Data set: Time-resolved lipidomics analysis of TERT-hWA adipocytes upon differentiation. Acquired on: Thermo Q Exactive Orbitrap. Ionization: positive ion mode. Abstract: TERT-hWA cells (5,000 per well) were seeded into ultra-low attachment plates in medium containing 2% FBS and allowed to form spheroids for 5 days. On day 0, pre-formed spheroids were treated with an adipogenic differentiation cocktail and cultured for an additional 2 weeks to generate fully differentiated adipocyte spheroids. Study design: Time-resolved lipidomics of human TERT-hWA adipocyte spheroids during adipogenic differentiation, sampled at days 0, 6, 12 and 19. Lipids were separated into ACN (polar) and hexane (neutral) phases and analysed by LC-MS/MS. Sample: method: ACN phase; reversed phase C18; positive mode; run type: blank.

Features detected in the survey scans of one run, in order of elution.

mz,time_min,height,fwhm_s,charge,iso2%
336.253,1.52,5.7e4,13,-,-
273.861,1.52,4.6e4,63,-,-
271.115,1.52,3.8e4,21,-,-
428.302,1.52,2.5e4,29,-,-
264.853,1.52,2.0e4,42,-,-
345.147,1.56,1.2e5,8,-,-
366.264,1.56,7.0e4,13,-,-
426.802,1.56,2.8e4,88,-,-
398.254,1.56,2.6e4,24,-,-
432.725,1.56,2.2e4,21,-,-
328.820,1.56,2.0e4,29,-,-
289.178,1.61,9.6e4,16,-,-
310.274,1.61,9.4e4,10,-,-
437.375,1.61,7.2e4,10,-,-
358.343,1.61,5.2e4,16,-,-
354.301,1.61,4.5e4,21,-,-
406.784,1.61,4.5e4,144,-,-
392.796,1.61,3.3e4,125,-,-
390.799,1.61,3.2e4,64,-,-
306.852,1.65,1.2e5,264,-,-
368.316,1.65,9.7e4,24,-,-
364.811,1.65,8.0e4,192,1,-
342.301,1.65,7.3e4,154,-,-
286.274,1.65,5.8e4,34,-,-
404.820,1.65,4.5e4,259,-,-
369.348,1.65,4.2e4,13,-,-
551.396,1.65,3.9e4,10,-,-
319.225,1.65,2.8e4,37,-,-
277.238,1.65,2.0e4,13,-,-
352.784,1.65,1.8e4,18,-,-
382.838,1.69,3.8e4,133,-,-
412.307,1.69,3.5e4,40,-,-
336.852,1.69,3.1e4,82,-,-
342.829,1.69,2.7e4,80,-,-
529.383,1.74,7.7e4,13,-,-
343.259,1.74,7.0e4,16,-,-
314.306,1.74,5.1e4,26,-,-
273.221,1.74,2.1e4,29,-,-
507.370,1.78,1.2e5,16,2,-
269.210,1.78,1.1e5,43,-,-
384.238,1.78,6.1e4,11,-,-
262.888,1.83,1.3e5,194,-,-
340.261,1.83,1.1e5,11,-,-
464.286,1.83,7.8e4,11,-,-
908.652,1.83,5.8e4,11,-,-
426.307,1.83,3.6e4,16,-,-
746.527,1.83,3.0e4,16,-,-
952.679,1.83,2.9e4,13,-,-
430.317,1.83,2.9e4,26,-,-
268.865,1.83,2.1e4,37,-,-
342.168,1.87,1.3e5,8,-,-
864.626,1.87,1.1e5,16,1,-
352.249,1.87,1.0e5,11,-,-
265.144,1.87,1.0e5,13,-,-
310.202,1.87,6.7e4,13,-,-
320.259,1.87,4.5e4,26,-,-
414.868,1.87,4.1e4,205,-,-
307.226,1.87,2.9e4,18,-,-
474.772,1.87,2.9e4,194,-,-
481.357,1.87,2.6e4,64,-,-
296.259,1.87,2.5e4,34,-,-
354.822,1.87,2.0e4,26,-,-
281.173,1.91,1.1e5,11,-,-
278.894,1.91,7.9e4,149,-,-
658.475,1.91,7.3e4,21,1,-
702.501,1.91,6.3e4,13,-,-
276.217,1.91,6.0e4,16,-,-
392.265,1.91,3.1e4,53,-,-
284.838,1.91,3.0e4,69,-,-
404.839,1.91,3.0e4,45,-,-
257.212,1.91,2.8e4,26,-,-
532.385,1.91,2.7e4,16,-,-
286.834,1.91,2.4e4,42,-,-
280.890,1.91,2.4e4,80,-,-
301.293,1.91,2.3e4,48,-,-
338.849,1.91,2.2e4,32,-,-
394.296,1.91,2.0e4,34,-,-
614.448,1.96,1.1e5,21,1,-
397.304,1.96,8.1e4,13,-,-
396.333,1.96,4.8e4,21,-,-
440.360,1.96,4.7e4,19,-,-
488.359,1.96,4.4e4,16,-,-
352.824,1.96,2.9e4,101,-,-
267.232,1.96,2.7e4,85,-,-
375.067,1.96,2.5e4,29,-,-
350.306,1.96,2.3e4,19,-,-
458.787,1.96,2.0e4,26,-,-
404.265,1.96,2.0e4,24,-,-
386.291,2.00,1.2e5,16,-,-
374.327,2.00,3.0e4,82,-,-
810.559,2.00,2.7e4,11,-,-
352.306,2.05,1.0e5,29,-,-
426.322,2.05,8.6e4,19,-,-
398.291,2.05,5.8e4,24,-,-
372.311,2.05,4.3e4,72,-,-
275.237,2.05,3.8e4,13,-,-
327.217,2.05,3.7e4,13,-,-
338.306,2.05,3.5e4,11,-,-
277.216,2.05,2.2e4,19,-,-
766.532,2.09,5.9e4,16,-,-
444.332,2.09,4.4e4,27,-,-
394.259,2.09,3.7e4,45,-,-
300.822,2.09,2.9e4,123,-,-
335.279,2.09,2.7e4,19,-,-
350.254,2.09,2.0e4,29,-,-
391.108,2.09,1.9e4,11,-,-
722.506,2.13,1.3e5,16,1,-
305.269,2.13,1.1e5,19,-,-
309.284,2.13,4.7e4,58,-,-
630.480,2.13,2.7e4,19,-,-
292.257,2.13,2.6e4,27,-,-
264.254,2.18,1.2e5,35,-,-
332.331,2.18,7.0e4,16,-,-
284.222,2.18,6.0e4,13,-,-
370.332,2.18,6.0e4,48,-,-
415.390,2.18,5.3e4,37,-,-
383.222,2.18,4.9e4,11,-,-
418.259,2.18,4.3e4,13,-,-
298.238,2.18,2.5e4,19,-,-
296.863,2.18,2.3e4,61,-,-
374.269,2.22,1.2e5,11,-,-
374.290,2.22,9.4e4,11,-,-
261.243,2.22,7.9e4,22,-,-
434.170,2.22,7.4e4,27,1,-
401.233,2.22,6.3e4,11,-,-
278.269,2.22,5.4e4,29,-,-
389.112,2.22,5.3e4,35,-,-
267.160,2.22,5.2e4,37,-,-
466.375,2.22,5.2e4,19,-,-
339.253,2.22,4.0e4,11,-,-
381.206,2.22,3.9e4,11,-,-
586.453,2.22,3.3e4,16,-,-
298.274,2.22,3.0e4,58,-,-
360.238,2.22,2.7e4,45,-,-
307.304,2.22,2.6e4,19,-,-
340.248,2.27,1.3e5,14,-,-
422.348,2.27,1.2e5,21,1,-
329.211,2.27,9.6e4,11,-,-
432.196,2.27,7.9e4,11,-,-
376.285,2.27,6.7e4,19,-,-
388.269,2.27,3.5e4,21,-,-
542.427,2.27,3.5e4,16,-,-
353.209,2.27,3.3e4,11,-,-
258.279,2.27,2.7e4,11,-,-
514.377,2.27,2.1e4,13,-,-
288.253,2.27,2.0e4,11,-,-
378.322,2.31,1.3e5,22,-,-
808.542,2.31,8.3e4,11,-,-
279.196,2.31,5.1e4,13,-,-
507.370,2.31,4.6e4,11,-,-
392.314,2.31,4.1e4,43,-,-
529.382,2.31,3.5e4,11,-,-
352.321,2.31,3.4e4,24,-,-
283.175,2.31,2.6e4,21,-,-
350.290,2.36,7.7e4,22,-,-
420.260,2.36,6.9e4,13,-,-
672.490,2.36,4.9e4,11,-,-
498.401,2.36,4.2e4,19,-,-
473.346,2.36,3.3e4,11,-,-
574.432,2.36,3.1e4,11,-,-
470.350,2.36,3.1e4,46,-,-
329.245,2.36,3.0e4,13,-,-
355.246,2.36,2.1e4,11,-,-
261.110,2.36,1.9e4,11,-,-
764.516,2.40,9.8e4,11,-,-
453.399,2.40,8.1e4,19,-,-
628.463,2.40,7.0e4,11,-,-
507.330,2.40,5.8e4,16,-,-
407.337,2.40,5.6e4,11,-,-
454.375,2.40,4.0e4,27,-,-
485.858,2.40,3.5e4,11,-,-
324.290,2.40,3.1e4,24,-,-
258.243,2.40,3.0e4,22,-,-
305.246,2.40,2.3e4,40,-,-
314.196,2.40,2.2e4,37,-,-
319.225,2.40,1.9e4,24,-,-
283.890,2.40,1.9e4,27,-,-
463.343,2.45,9.0e4,16,2,-
429.319,2.45,8.6e4,16,-,-
323.222,2.45,8.6e4,13,-,-
720.490,2.45,7.8e4,11,-,-
441.332,2.45,6.6e4,16,2,-
369.264,2.45,4.7e4,13,-,-
410.348,2.45,4.1e4,35,-,-
378.285,2.45,4.0e4,13,-,-
372.348,2.45,3.5e4,94,-,-
294.879,2.45,2.7e4,136,-,-
584.438,2.49,1.0e5,11,-,-
463.303,2.49,6.5e4,16,-,-
307.191,2.49,6.1e4,19,-,-
385.293,2.49,5.6e4,16,-,-
362.866,2.49,4.3e4,208,-,-
418.296,2.49,3.0e4,24,-,-
368.810,2.49,2.6e4,99,-,-
287.222,2.54,1.2e5,29,-,-
288.922,2.54,1.0e5,259,-,-
419.317,2.54,9.1e4,19,-,-
676.464,2.54,5.9e4,11,-,-
327.382,2.54,5.5e4,27,-,-
820.600,2.54,5.1e4,13,-,-
